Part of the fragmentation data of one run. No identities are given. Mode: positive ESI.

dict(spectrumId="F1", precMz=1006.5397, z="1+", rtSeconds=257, mass=[86.097, 125.000, 184.073, 185.077, 970.571, 1006.540], intensity=[24, 13, 100, 5, 5, 19])

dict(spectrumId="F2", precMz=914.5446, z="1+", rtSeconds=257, mass=[86.097, 125.000, 184.073, 185.077, 914.540], intensity=[18, 11, 100, 5, 10])

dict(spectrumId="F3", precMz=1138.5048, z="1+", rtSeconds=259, mass=[86.097, 125.000, 184.073, 185.077, 198.089, 1102.527, 1138.511], intensity=[23, 14, 100, 4, 4, 6, 20])

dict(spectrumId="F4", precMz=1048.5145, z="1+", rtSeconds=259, mass=[86.097, 125.000, 184.073, 185.077, 1048.511], intensity=[22, 13, 100, 6, 20])

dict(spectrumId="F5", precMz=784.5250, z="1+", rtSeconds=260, mass=[86.097, 125.000, 184.073, 784.525], intensity=[18, 10, 100, 13])

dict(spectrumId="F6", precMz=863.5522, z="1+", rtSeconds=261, mass=[86.097, 125.000, 163.111, 184.073, 185.077, 219.174, 863.543], intensity=[19, 12, 4, 100, 7, 45, 5])

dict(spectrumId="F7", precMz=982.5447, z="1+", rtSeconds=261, mass=[86.097, 125.000, 184.073, 982.545], intensity=[20, 13, 100, 19])

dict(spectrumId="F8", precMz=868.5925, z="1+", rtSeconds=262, mass=[86.097, 125.000, 184.073, 810.540, 811.544], intensity=[17, 9, 100, 18, 6])

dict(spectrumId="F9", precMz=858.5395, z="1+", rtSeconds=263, mass=[86.097, 125.000, 184.073, 858.534], intensity=[21, 11, 100, 11])

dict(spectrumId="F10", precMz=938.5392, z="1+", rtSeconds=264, mass=[86.097, 125.000, 184.073, 185.077, 683.521, 902.564], intensity=[24, 11, 100, 4, 8, 10])

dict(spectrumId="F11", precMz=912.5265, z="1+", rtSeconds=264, mass=[86.097, 125.000, 146.982, 184.073, 657.505, 912.524], intensity=[24, 10, 4, 100, 5, 14])

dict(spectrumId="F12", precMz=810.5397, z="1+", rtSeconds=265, mass=[86.097, 125.000, 184.073, 810.541], intensity=[14, 8, 100, 11])

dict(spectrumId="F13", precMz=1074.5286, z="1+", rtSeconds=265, mass=[86.097, 125.000, 184.073, 185.077, 1038.553, 1074.537], intensity=[22, 15, 100, 5, 5, 15])

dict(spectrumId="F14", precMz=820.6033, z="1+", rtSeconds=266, mass=[86.097, 125.000, 184.073, 756.553, 788.581], intensity=[20, 10, 100, 6, 5])

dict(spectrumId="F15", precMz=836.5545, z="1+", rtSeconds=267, mass=[86.097, 125.000, 184.073, 185.077, 836.549], intensity=[21, 11, 100, 6, 10])

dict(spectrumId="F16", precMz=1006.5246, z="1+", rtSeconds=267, mass=[86.097, 125.000, 146.982, 184.073, 713.531, 714.534, 970.567, 1006.532], intensity=[27, 14, 4, 100, 11, 6, 5, 30])

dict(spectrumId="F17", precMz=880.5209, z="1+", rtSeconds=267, mass=[71.074, 86.097, 125.000, 146.982, 184.073, 185.077, 661.479, 662.481, 821.442, 880.518], intensity=[4, 34, 12, 8, 100, 7, 20, 6, 7, 19])

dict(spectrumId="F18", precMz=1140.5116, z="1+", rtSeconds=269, mass=[86.097, 98.985, 125.000, 184.073, 185.077, 1140.512], intensity=[25, 5, 17, 100, 5, 21])

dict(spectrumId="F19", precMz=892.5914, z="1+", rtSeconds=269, mass=[86.097, 125.000, 184.073, 185.077, 834.539, 835.544], intensity=[18, 9, 100, 5, 14, 5])

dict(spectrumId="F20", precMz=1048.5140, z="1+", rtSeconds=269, mass=[86.097, 125.000, 184.073, 185.077, 1048.510], intensity=[21, 15, 100, 6, 15])

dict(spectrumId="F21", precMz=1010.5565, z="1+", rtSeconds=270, mass=[86.097, 125.000, 184.073, 185.077, 1010.552], intensity=[20, 13, 100, 5, 10])

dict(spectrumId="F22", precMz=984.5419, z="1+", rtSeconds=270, mass=[86.097, 125.000, 184.073, 185.077, 984.546], intensity=[21, 13, 100, 6, 18])

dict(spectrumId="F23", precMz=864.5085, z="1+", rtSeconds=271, mass=[60.082, 86.097, 125.000, 184.073, 185.077], intensity=[4, 20, 11, 100, 9])

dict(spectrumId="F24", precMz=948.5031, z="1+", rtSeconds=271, mass=[86.097, 125.000, 184.073, 912.521, 948.502], intensity=[26, 13, 100, 4, 17])

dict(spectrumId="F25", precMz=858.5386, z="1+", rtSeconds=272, mass=[86.097, 125.000, 146.981, 184.073, 639.494, 858.532], intensity=[27, 12, 4, 100, 4, 17])

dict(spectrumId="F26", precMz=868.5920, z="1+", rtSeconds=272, mass=[86.097, 125.000, 184.073, 810.540, 811.543], intensity=[13, 7, 100, 20, 6])

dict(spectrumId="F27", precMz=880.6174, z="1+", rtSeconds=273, mass=[86.097, 125.000, 146.982, 184.073, 185.077, 661.481, 822.568, 823.563], intensity=[23, 10, 5, 100, 5, 8, 13, 6])

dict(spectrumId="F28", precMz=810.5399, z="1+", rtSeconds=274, mass=[86.097, 125.000, 184.073, 810.540], intensity=[17, 11, 100, 11])

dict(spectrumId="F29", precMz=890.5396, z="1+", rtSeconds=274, mass=[86.097, 125.000, 184.073, 185.077, 890.544], intensity=[20, 11, 100, 4, 14])

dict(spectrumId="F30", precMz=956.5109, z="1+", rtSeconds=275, mass=[86.097, 125.000, 184.073, 185.077, 679.506, 956.510], intensity=[20, 12, 100, 5, 7, 16])

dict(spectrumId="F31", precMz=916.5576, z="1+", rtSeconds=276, mass=[86.097, 125.000, 184.073, 185.077, 916.551], intensity=[18, 9, 100, 4, 11])

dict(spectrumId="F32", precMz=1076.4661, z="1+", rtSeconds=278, mass=[86.097, 125.000, 184.073, 185.077, 1040.500], intensity=[21, 14, 100, 5, 6])

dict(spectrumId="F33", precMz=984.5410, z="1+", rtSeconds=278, mass=[86.097, 125.000, 184.073, 185.077, 984.545], intensity=[21, 13, 100, 6, 20])

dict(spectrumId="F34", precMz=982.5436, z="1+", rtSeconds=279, mass=[86.097, 125.000, 184.073, 982.546], intensity=[22, 14, 100, 21])

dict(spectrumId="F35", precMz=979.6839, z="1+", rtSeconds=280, mass=[86.097, 125.000, 184.073, 509.324, 510.330, 912.519, 944.555], intensity=[25, 14, 100, 45, 7, 5, 10])

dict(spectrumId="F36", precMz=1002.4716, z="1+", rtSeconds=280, mass=[86.097, 125.000, 184.073, 185.077, 1002.473], intensity=[27, 15, 100, 6, 25])

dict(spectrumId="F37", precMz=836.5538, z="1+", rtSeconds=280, mass=[86.097, 125.000, 184.073, 836.555], intensity=[19, 11, 100, 10])

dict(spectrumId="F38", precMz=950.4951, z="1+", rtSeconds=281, mass=[86.097, 125.000, 184.073, 185.076, 198.089, 914.525, 950.503], intensity=[25, 14, 100, 6, 4, 4, 21])

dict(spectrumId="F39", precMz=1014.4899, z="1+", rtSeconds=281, mass=[86.097, 125.000, 184.073, 185.077, 1014.493], intensity=[25, 14, 100, 7, 22])

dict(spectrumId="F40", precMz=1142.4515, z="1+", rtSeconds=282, mass=[86.097, 98.985, 125.000, 184.073, 185.077, 1106.485, 1142.460], intensity=[25, 5, 16, 100, 4, 6, 20])

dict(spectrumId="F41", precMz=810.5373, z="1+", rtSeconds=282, mass=[86.097, 125.000, 184.073, 810.539], intensity=[18, 9, 100, 15])

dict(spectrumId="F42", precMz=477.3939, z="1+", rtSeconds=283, mass=[88.113, 113.060, 141.055], intensity=[45, 11, 100])

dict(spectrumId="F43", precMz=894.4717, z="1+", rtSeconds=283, mass=[86.097, 125.000, 184.073, 185.077, 836.555, 894.469], intensity=[19, 10, 100, 6, 7, 6])

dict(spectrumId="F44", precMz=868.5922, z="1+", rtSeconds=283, mass=[86.097, 125.000, 184.073, 185.077, 810.539, 811.541], intensity=[18, 9, 100, 5, 17, 4])

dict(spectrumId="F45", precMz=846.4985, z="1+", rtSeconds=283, mass=[59.061, 86.097, 125.000, 184.073, 185.077, 846.489], intensity=[5, 20, 11, 100, 4, 8])

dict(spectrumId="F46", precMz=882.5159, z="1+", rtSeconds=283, mass=[86.097, 125.000, 184.073, 413.267, 882.511], intensity=[25, 10, 100, 5, 14])

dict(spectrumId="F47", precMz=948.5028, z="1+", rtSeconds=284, mass=[86.097, 125.000, 184.073, 185.077, 198.089, 912.524, 948.502], intensity=[27, 13, 100, 4, 4, 7, 24])

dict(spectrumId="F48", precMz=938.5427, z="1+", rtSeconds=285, mass=[86.097, 125.000, 184.073, 185.077, 938.537], intensity=[23, 13, 100, 4, 16])

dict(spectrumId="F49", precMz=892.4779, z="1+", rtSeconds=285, mass=[86.097, 125.000, 184.073, 185.077, 892.479], intensity=[18, 10, 100, 5, 6])

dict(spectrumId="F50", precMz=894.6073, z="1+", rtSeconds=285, mass=[86.097, 125.000, 184.073, 185.077, 836.553, 837.555], intensity=[19, 9, 100, 7, 11, 4])

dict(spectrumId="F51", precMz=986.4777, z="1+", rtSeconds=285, mass=[86.097, 125.000, 184.073, 185.077, 986.488], intensity=[21, 13, 100, 7, 12])

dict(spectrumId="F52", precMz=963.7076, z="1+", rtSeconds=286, mass=[86.097, 125.000, 127.112, 184.073, 327.253, 349.235, 493.350, 494.353], intensity=[12, 8, 9, 46, 18, 11, 100, 15])

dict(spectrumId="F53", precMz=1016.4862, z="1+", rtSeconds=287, mass=[86.097, 125.000, 184.073, 185.077, 198.089, 1016.491], intensity=[28, 16, 100, 6, 6, 30])

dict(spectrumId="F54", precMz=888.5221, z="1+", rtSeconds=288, mass=[86.097, 125.000, 184.073, 185.077], intensity=[21, 11, 100, 5])

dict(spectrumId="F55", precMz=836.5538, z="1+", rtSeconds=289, mass=[86.097, 125.000, 184.073, 185.077, 836.549], intensity=[18, 10, 100, 5, 9])

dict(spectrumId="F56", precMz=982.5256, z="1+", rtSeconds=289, mass=[86.097, 125.000, 184.073, 185.077, 946.552, 982.530], intensity=[22, 12, 100, 5, 4, 14])

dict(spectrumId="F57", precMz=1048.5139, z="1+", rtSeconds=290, mass=[86.097, 125.000, 184.073, 185.077, 1048.516], intensity=[23, 15, 100, 5, 25])

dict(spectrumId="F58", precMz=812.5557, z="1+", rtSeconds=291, mass=[86.097, 125.000, 184.073, 185.077, 812.554], intensity=[18, 10, 100, 4, 14])

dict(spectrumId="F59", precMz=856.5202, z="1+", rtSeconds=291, mass=[86.097, 125.000, 146.982, 184.073, 185.077, 637.479, 638.482, 673.543, 797.425, 798.573, 856.526], intensity=[30, 9, 6, 100, 5, 15, 4, 6, 5, 4, 11])

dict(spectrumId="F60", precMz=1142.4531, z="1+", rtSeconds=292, mass=[86.097, 125.000, 184.073, 185.077, 1106.480, 1142.461], intensity=[21, 16, 100, 4, 4, 21])

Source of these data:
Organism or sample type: Homo sapiens
Study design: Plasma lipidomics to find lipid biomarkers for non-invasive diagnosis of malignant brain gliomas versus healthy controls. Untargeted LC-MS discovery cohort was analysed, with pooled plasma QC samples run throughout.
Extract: chloroform/methanol (2:1)
Material: plasma
Title: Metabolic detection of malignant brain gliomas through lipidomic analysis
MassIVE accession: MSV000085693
